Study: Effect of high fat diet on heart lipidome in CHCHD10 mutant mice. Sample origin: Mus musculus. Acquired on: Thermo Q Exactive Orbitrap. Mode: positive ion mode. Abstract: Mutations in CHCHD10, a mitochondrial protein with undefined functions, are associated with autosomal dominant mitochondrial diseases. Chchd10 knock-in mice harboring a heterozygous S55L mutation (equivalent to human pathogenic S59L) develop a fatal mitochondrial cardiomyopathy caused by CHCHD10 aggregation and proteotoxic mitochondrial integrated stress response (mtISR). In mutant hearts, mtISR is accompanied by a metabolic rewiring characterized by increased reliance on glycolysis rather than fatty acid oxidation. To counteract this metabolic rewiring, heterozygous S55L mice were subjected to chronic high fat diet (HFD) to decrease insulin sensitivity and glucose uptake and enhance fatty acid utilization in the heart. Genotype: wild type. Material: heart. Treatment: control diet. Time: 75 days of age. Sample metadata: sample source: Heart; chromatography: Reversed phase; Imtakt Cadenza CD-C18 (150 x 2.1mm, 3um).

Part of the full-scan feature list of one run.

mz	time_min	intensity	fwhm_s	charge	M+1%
575.5034	22.10	5.2e5	11	1	40
550.5554	22.10	5.0e5	7	1	25
1002.7735	22.10	3.0e5	8	1	64
631.5652	22.12	6.1e6	8	1	42
367.3201	22.12	3.8e6	8	1	29
774.3557	22.12	1.0e6	8	1	42
756.5351	22.12	4.9e5	12	1	40
758.3821	22.12	4.9e5	7	-	-
661.9514	22.12	3.4e5	72	-	-
993.7509	22.12	3.3e5	7	1	65
708.6489	22.12	3.1e5	10	1	39
619.5267	22.14	5.4e6	8	1	41
579.5343	22.14	4.5e6	8	1	42
313.2731	22.14	2.5e6	10	1	21
661.5161	22.14	2.4e6	8	1	43
623.5608	22.14	1.6e6	10	1	43
649.5753	22.14	1.5e6	10	1	61
597.5446	22.14	3.6e5	8	-	-
911.7291	22.14	3.2e5	15	1	58
838.6226	22.14	3.2e5	13	1	48
704.5047	22.14	3.1e5	7	-	-
830.6903	22.14	3.1e5	5	-	-
341.3044	22.16	5.3e6	10	1	22
753.4272	22.16	1.7e6	10	1	34
635.5004	22.16	8.3e5	8	1	42
730.5188	22.16	6.9e5	8	1	40
674.6044	22.16	3.6e5	8	-	-
937.7432	22.16	2.6e5	14	1	79
718.5972	22.16	2.5e5	13	-	-
581.5508	22.18	1.1e6	7	1	43
563.5389	22.18	9.4e5	8	1	36
657.5797	22.18	9.3e5	11	1	49
706.6804	22.18	7.2e5	8	1	36
1054.8048	22.18	6.6e5	12	1	65
816.6471	22.18	4.9e5	11	-	-
682.6344	22.18	3.2e5	11	1	48
755.5886	22.18	2.9e5	12	-	-
555.5344	22.18	2.5e5	6	-	-
895.6948	22.18	2.4e5	14	-	-
686.5842	22.20	1.3e6	11	1	63
735.7322	22.20	1.0e6	15	-	-
612.6068	22.20	4.6e5	12	1	41
787.6383	22.20	3.9e5	7	-	-
1059.7581	22.20	3.2e5	12	1	71
756.6124	22.20	3.1e5	8	1	64
697.5730	22.22	2.1e6	9	1	48
749.7481	22.22	1.4e6	14	1	61
654.6382	22.22	8.9e5	13	1	51
713.5484	22.22	4.4e5	8	1	45
675.5881	22.22	3.8e5	9	1	62
811.6397	22.22	3.1e5	11	-	-
684.6500	22.22	2.7e5	24	-	-
872.7087	22.24	4.8e6	11	1	52
846.6931	22.24	3.6e6	9	1	48
780.6695	22.24	1.9e6	13	1	55
806.6851	22.24	1.5e6	22	-	-
754.6544	22.24	1.4e6	11	1	54
894.6910	22.24	4.2e5	11	-	-
785.6251	22.24	4.2e5	8	-	-
760.6190	22.24	3.3e5	9	1	65
704.6174	22.24	2.5e5	11	-	-
723.7325	22.26	3.4e6	8	1	54
709.7169	22.26	2.8e6	8	1	46
660.5682	22.26	2.5e6	8	1	43
666.6491	22.26	1.6e6	9	1	48
586.5916	22.26	1.4e6	8	1	40
580.6020	22.26	9.6e5	9	1	46
680.6651	22.26	9.5e5	8	-	-
695.6989	22.26	9.5e5	7	1	37
369.3359	22.26	5.2e5	8	-	-
264.2680	22.26	4.4e5	8	-	-
736.7340	22.26	4.1e5	17	-	-
809.6974	22.26	4.0e5	12	-	-
742.6337	22.28	7.3e5	9	-	-
826.7106	22.28	2.9e5	14	-	-
780.6297	22.28	2.5e5	12	1	54
846.6353	22.31	7.0e5	7	1	49
589.5546	22.31	3.8e5	9	-	-
608.5691	22.31	3.4e5	8	-	-
545.4565	22.31	3.0e5	11	-	-
788.6491	22.31	2.9e5	7	-	-
771.7363	22.33	4.2e5	8	1	55
694.5965	22.33	3.9e5	9	1	47
668.5810	22.33	3.0e5	11	-	-
749.5469	22.35	4.0e6	5	1	62
843.7301	22.35	3.1e6	12	1	54
765.5215	22.35	1.0e6	7	1	51
716.6177	22.35	8.2e5	9	1	49
773.6274	22.35	2.8e5	5	-	-
723.5883	22.35	2.8e5	7	-	-
980.2768	22.37	2.0e6	8	1	95
771.6025	22.37	1.8e6	7	1	39
786.6383	22.37	1.4e6	7	-	-
768.6718	22.37	1.2e6	9	1	52
645.4875	22.37	7.3e5	11	1	64
571.4722	22.37	7.0e5	12	1	36
467.3151	22.37	6.1e5	7	-	-
932.7886	22.37	5.5e5	33	1	66
535.3780	22.37	5.4e5	8	1	40
898.7229	22.37	5.2e5	20	-	-
509.3626	22.37	4.4e5	9	-	-
603.4405	22.37	4.0e5	8	-	-
455.3149	22.37	3.9e5	11	-	-
399.2524	22.37	3.4e5	8	-	-
709.5551	22.37	3.2e5	6	-	-
878.7441	22.37	3.0e5	8	-	-
718.6337	22.39	1.9e6	14	1	43
626.5895	22.39	1.6e6	7	1	45
794.6862	22.39	1.1e6	12	1	65
906.7733	22.39	7.5e5	22	1	57
577.4249	22.39	6.7e5	11	1	52
857.7102	22.39	6.0e5	14	-	-
1014.7852	22.39	4.9e5	6	-	-
627.5697	22.39	3.7e5	6	-	-
706.6722	22.39	3.6e5	5	-	-
523.3785	22.39	3.5e5	6	-	-
441.2992	22.39	3.4e5	8	-	-
385.2728	22.39	3.1e5	9	-	-
820.7013	22.39	3.0e5	12	-	-
835.7136	22.39	2.6e5	14	-	-
809.5859	22.39	2.5e5	14	-	-
680.6175	22.41	2.3e6	7	1	45
654.6025	22.41	1.8e6	9	1	38
621.4865	22.41	1.3e6	8	1	46
904.7583	22.41	1.2e6	13	1	60
930.7741	22.41	9.9e5	14	1	70
758.6272	22.41	7.9e5	7	-	-
676.6579	22.41	7.1e5	9	1	46
764.5204	22.41	4.5e5	9	-	-
737.0564	22.41	4.4e5	92	-	-
660.9522	22.41	3.3e5	35	-	-
671.5035	22.41	3.1e5	6	-	-
698.6067	22.41	3.1e5	7	-	-
282.2786	22.41	2.8e5	33	-	-
830.6605	22.43	2.5e6	9	1	55
577.5184	22.43	2.2e6	9	1	38
651.6467	22.43	1.5e6	7	-	-
807.6883	22.43	9.8e5	13	-	-
662.9466	22.43	7.2e5	55	1	44
1032.8019	22.43	6.7e5	11	-	-
619.5657	22.43	5.5e5	8	-	-
620.5742	22.43	5.2e5	6	-	-
838.6696	22.43	4.1e5	6	-	-
853.7267	22.43	3.7e5	12	-	-
862.7462	22.43	3.6e5	12	-	-
674.6062	22.43	3.5e5	8	-	-
895.7375	22.43	3.2e5	11	-	-
922.7560	22.43	2.7e5	9	-	-
662.6427	22.45	2.3e6	11	1	58
1004.7869	22.45	1.3e6	9	1	63
644.6338	22.45	1.2e6	11	1	62
833.7025	22.45	1.1e6	16	-	-
812.6953	22.45	9.7e5	12	-	-
886.7233	22.45	6.4e5	9	1	48
879.7438	22.45	5.0e5	12	1	73
477.4448	22.45	3.7e5	12	-	-
630.5948	22.45	3.1e5	8	-	-
668.6534	22.47	4.7e6	9	1	42
841.6792	22.47	4.3e6	8	1	49
819.6238	22.47	3.9e6	7	1	56
835.5981	22.47	3.2e6	8	1	52
648.6056	22.47	2.8e6	7	1	48
815.6082	22.47	1.4e6	8	-	-
744.6456	22.47	1.2e6	11	1	60
882.7161	22.47	9.4e5	20	-	-
815.7747	22.47	9.2e5	6	-	-
860.7069	22.47	6.9e5	8	1	50
531.4918	22.47	5.4e5	6	-	-
870.6941	22.47	5.3e5	9	-	-
1028.7900	22.47	5.0e5	9	-	-
726.6365	22.47	4.4e5	8	-	-
738.0586	22.47	3.8e5	46	-	-
917.7094	22.47	3.5e5	15	-	-
395.3665	22.47	2.9e5	7	-	-
625.6318	22.49	1.8e6	8	1	23
856.7178	22.49	1.0e6	5	-	-
815.5693	22.49	9.3e5	7	-	-
782.6282	22.49	6.8e5	8	-	-
585.4863	22.49	5.6e5	8	-	-
706.6323	22.49	4.1e5	8	-	-
855.6948	22.49	3.6e5	6	-	-
409.3819	22.49	3.5e5	6	-	-
723.7313	22.51	2.9e6	7	1	48
737.7475	22.51	2.3e6	7	1	57
1030.8008	22.51	2.2e6	9	1	58
796.6322	22.51	1.9e6	11	-	-
1056.8201	22.51	1.5e6	8	1	70
658.6105	22.51	1.1e6	5	-	-
694.6803	22.51	9.4e5	7	-	-
600.6045	22.51	6.8e5	6	1	57
808.6434	22.51	3.7e5	9	-	-
482.4044	22.51	3.7e5	7	-	-
608.6689	22.53	3.4e6	7	1	47
858.7174	22.53	1.8e6	13	1	57
680.6633	22.53	1.7e6	7	1	41
673.5169	22.53	1.1e6	8	1	56
700.6232	22.53	1.1e6	7	1	61
732.6129	22.53	9.2e5	9	1	59
914.7784	22.53	6.5e5	11	1	65
759.5717	22.53	5.9e5	21	-	-
